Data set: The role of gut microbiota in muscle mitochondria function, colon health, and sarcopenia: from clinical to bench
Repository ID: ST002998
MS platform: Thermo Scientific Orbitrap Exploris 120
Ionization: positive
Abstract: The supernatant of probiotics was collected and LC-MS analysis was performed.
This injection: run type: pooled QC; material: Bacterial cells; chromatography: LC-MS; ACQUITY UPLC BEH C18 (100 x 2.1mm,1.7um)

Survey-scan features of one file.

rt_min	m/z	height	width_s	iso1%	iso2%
1.67	966.6	4.6e5	7	-	-
1.68	553.8	6.2e6	5	-	-
1.68	1047.2	5.2e6	6	26	-
1.68	1046.7	4.4e6	7	78	14
1.68	465.8	4.2e6	7	7	-
1.68	1069.2	2.4e6	9	-	-
1.68	511.8	1.9e6	11	-	-
1.68	242.1	1.5e6	11	-	-
1.68	680.8	1.5e6	6	-	-
1.68	1003.2	1.4e6	6	55	-
1.68	1033.7	1.1e6	4	-	-
1.68	1018.7	1.1e6	7	40	-
1.68	980.6	1.0e6	5	85	-
1.68	703.5	1.0e6	9	-	-
1.68	953.6	9.4e5	17	-	-
1.68	1112.7	8.9e5	7	-	-
1.68	1011.1	8.5e5	5	-	-
1.68	1019.0	8.4e5	7	-	-
1.68	351.2	8.2e5	3	-	-
1.68	958.6	8.2e5	7	70	-
1.68	1018.0	7.5e5	7	-	-
1.68	666.1	7.3e5	13	-	-
1.68	976.1	6.4e5	7	-	-
1.68	959.1	5.9e5	8	-	-
1.68	998.1	4.6e5	9	-	-
1.69	704.5	6.2e6	7	-	-
1.69	491.2	4.0e6	4	25	-
1.69	533.3	3.1e6	9	-	-
1.69	533.8	2.1e6	7	-	-
1.69	695.1	2.0e6	8	-	-
1.69	886.6	1.5e6	10	82	19
1.69	680.1	1.5e6	7	63	-
1.69	909.6	1.3e6	4	-	-
1.69	665.4	1.3e6	7	-	-
1.69	865.0	1.3e6	4	53	-
1.69	930.6	1.3e6	9	-	-
1.69	1033.4	1.2e6	7	-	-
1.69	703.1	1.0e6	9	-	-
1.69	1003.3	9.7e5	7	76	-
1.69	665.1	8.9e5	5	-	-
1.69	695.8	8.9e5	9	-	-
1.69	364.2	8.6e5	6	-	-
1.69	225.1	7.8e5	6	-	-
1.69	888.1	7.6e5	7	-	-
1.69	954.1	6.6e5	6	-	-
1.69	174.1	6.2e5	3	-	-
1.69	957.6	5.4e5	10	-	-
1.69	439.3	4.8e5	13	-	-
1.69	1017.3	4.6e5	3	-	-
1.70	366.2	1.7e6	7	-	-
1.70	710.1	1.6e6	9	-	-
1.70	909.1	1.3e6	15	-	-
1.70	1091.7	1.1e6	14	-	-
1.70	382.2	9.8e5	7	-	-
1.70	1004.0	9.5e5	7	-	-
1.70	1018.3	9.4e5	7	46	-
1.70	1046.1	8.6e5	6	-	-
1.70	1032.7	8.6e5	7	-	-
1.70	656.1	8.2e5	21	40	-
1.70	1056.2	6.8e5	7	-	-
1.70	626.4	6.5e5	7	-	-
1.70	70.1	6.5e5	5	-	-
1.70	780.5	6.0e5	5	-	-
1.70	974.0	6.0e5	3	-	-
1.70	1034.0	6.0e5	7	-	-
1.70	974.3	5.5e5	5	-	-
1.70	798.4	5.0e5	11	-	-
1.70	1001.6	4.9e5	5	-	-
1.71	271.2	1.6e6	5	-	-
1.71	235.3	1.2e6	3	-	-
1.71	1033.2	5.2e5	10	-	-
1.71	417.2	4.8e5	7	-	-
1.72	330.2	3.6e6	5	-	-
1.72	82.1	6.6e5	5	-	-
1.72	151.1	5.1e5	7	-	-
1.74	362.2	4.3e6	5	15	-
1.74	329.1	3.9e6	5	-	-
1.74	1068.7	2.5e6	9	68	-
1.74	600.3	2.1e6	5	36	-
1.74	201.1	1.9e6	4	17	-
1.74	313.1	1.7e6	5	-	-
1.74	709.8	1.7e6	12	-	-
1.74	578.4	1.6e6	5	-	-
1.74	173.1	1.6e6	4	-	-
1.74	908.6	1.6e6	15	-	-
1.74	1070.2	1.2e6	7	-	-
1.74	1033.7	1.2e6	3	47	-
1.74	345.1	1.2e6	7	-	-
1.74	1033.0	1.1e6	8	-	-
1.74	956.6	1.1e6	7	-	-
1.74	110.1	1.0e6	5	-	-
1.74	618.3	1.0e6	3	-	-
1.74	645.4	9.3e5	7	-	-
1.74	224.1	9.2e5	4	-	-
1.74	997.6	8.3e5	10	-	-
1.74	384.2	8.0e5	6	-	-
1.74	932.1	7.9e5	9	-	-
1.74	975.6	7.7e5	7	-	-
1.74	910.1	6.8e5	12	-	-
1.74	954.1	5.9e5	11	-	-
1.74	647.4	5.2e5	11	-	-
1.74	1026.7	4.7e5	3	-	-
1.74	1045.7	4.6e5	3	-	-
1.75	719.1	6.0e6	10	-	-
1.75	575.9	5.4e6	8	11	-
1.75	324.1	3.0e6	5	-	-
1.75	763.4	1.9e6	7	48	-
1.75	694.8	1.6e6	5	-	-
1.75	887.1	1.2e6	12	-	-
1.75	127.0	1.1e6	5	-	-
1.75	804.2	1.0e6	3	-	-
1.75	952.6	1.0e6	15	-	-
1.75	988.6	5.9e5	9	-	-
1.76	487.8	4.4e6	10	-	-
1.76	213.1	3.0e6	5	-	-
1.76	187.1	2.3e6	5	-	-
1.76	694.4	1.4e6	9	-	-
1.76	734.5	9.8e5	7	-	-
1.76	710.5	8.4e5	11	-	-
1.76	176.0	8.3e5	5	-	-
1.76	686.1	8.2e5	8	-	-
1.76	460.3	7.2e5	7	-	-
1.76	656.8	6.6e5	14	-	-
1.76	686.4	6.6e5	5	-	-
1.76	626.7	5.6e5	15	-	-
1.76	551.3	5.2e5	5	-	-
1.77	197.1	5.5e6	4	9	-
1.77	733.8	4.1e6	13	-	-
1.77	511.3	3.5e6	5	29	-
1.77	111.1	2.2e6	30	-	-
1.77	555.4	1.6e6	9	-	-
1.77	695.5	1.1e6	10	-	-
1.77	164.1	1.1e6	5	-	-
1.77	142.0	8.8e5	3	-	-
1.77	126.1	6.3e5	5	-	-
1.78	350.2	2.4e6	5	-	-
1.79	314.1	3.5e6	5	-	-
1.79	424.2	2.7e6	4	22	-
1.79	536.3	1.8e6	4	32	-
1.79	555.9	1.1e6	8	-	-
1.79	718.1	9.7e5	2	-	-
1.79	953.1	8.8e5	10	-	-
1.79	778.2	7.2e5	4	-	-
1.79	778.5	4.9e5	15	51	-
1.80	509.3	6.9e6	10	26	-
1.80	733.1	5.9e6	13	39	-
1.80	195.1	5.4e6	4	-	-
1.80	505.3	4.2e6	3	-	-
1.80	509.8	3.8e6	9	-	-
1.80	525.2	3.3e6	3	-	-
1.80	283.1	3.2e6	5	11	23
1.80	556.3	1.9e6	3	-	-
1.80	689.5	1.2e6	3	-	-
1.80	234.2	1.2e6	5	-	-
1.80	724.5	1.2e6	16	28	-
1.80	931.1	1.2e6	11	-	-
1.80	709.5	1.2e6	12	-	-
1.80	482.3	1.1e6	9	-	-
1.80	931.6	1.0e6	16	-	-
1.80	930.6	9.3e5	5	-	-
1.80	440.2	9.2e5	4	-	-
1.80	216.2	7.9e5	5	-	-
1.80	641.7	7.8e5	11	-	-
1.80	641.1	7.5e5	7	-	-
1.80	270.1	7.0e5	3	-	-
1.80	668.4	6.7e5	3	-	-
1.80	753.8	6.7e5	21	-	-
1.80	287.1	6.6e5	4	-	-
1.80	1025.2	6.1e5	5	-	-
1.80	1047.4	5.7e5	5	-	-
1.80	446.2	5.3e5	4	-	-
1.80	1062.0	4.7e5	7	70	-
1.80	1054.7	4.6e5	5	-	-
1.81	747.8	4.6e6	11	37	-
1.81	597.4	3.8e6	10	28	-
1.81	523.2	3.8e6	3	23	-
1.81	597.9	2.6e6	10	15	-
1.81	408.2	1.6e6	9	29	-
1.81	155.2	7.3e5	4	-	-
1.81	685.8	7.3e5	14	-	-
1.82	724.1	1.1e6	10	45	-
1.82	207.1	9.4e5	5	-	-
1.82	1113.2	9.1e5	7	-	-
1.82	150.1	7.1e5	4	-	-
1.82	1062.4	6.3e5	8	-	-
1.82	354.1	5.2e5	4	-	-
1.82	449.3	5.2e5	6	-	-
1.82	801.3	5.0e5	3	-	-
1.82	763.8	4.9e5	5	-	-
1.82	180.1	4.8e5	6	-	-
1.82	1000.6	4.8e5	5	-	-
1.82	182.1	4.6e5	25	-	-
1.83	290.1	5.9e6	7	13	-
1.83	748.2	4.7e6	11	21	-
1.83	375.2	2.2e6	3	-	-
1.83	312.1	1.7e6	4	-	-
1.83	272.1	1.5e6	7	-	-
1.83	222.1	1.3e6	6	-	-
1.83	323.1	1.3e6	4	-	-
1.83	953.1	9.7e5	7	-	-
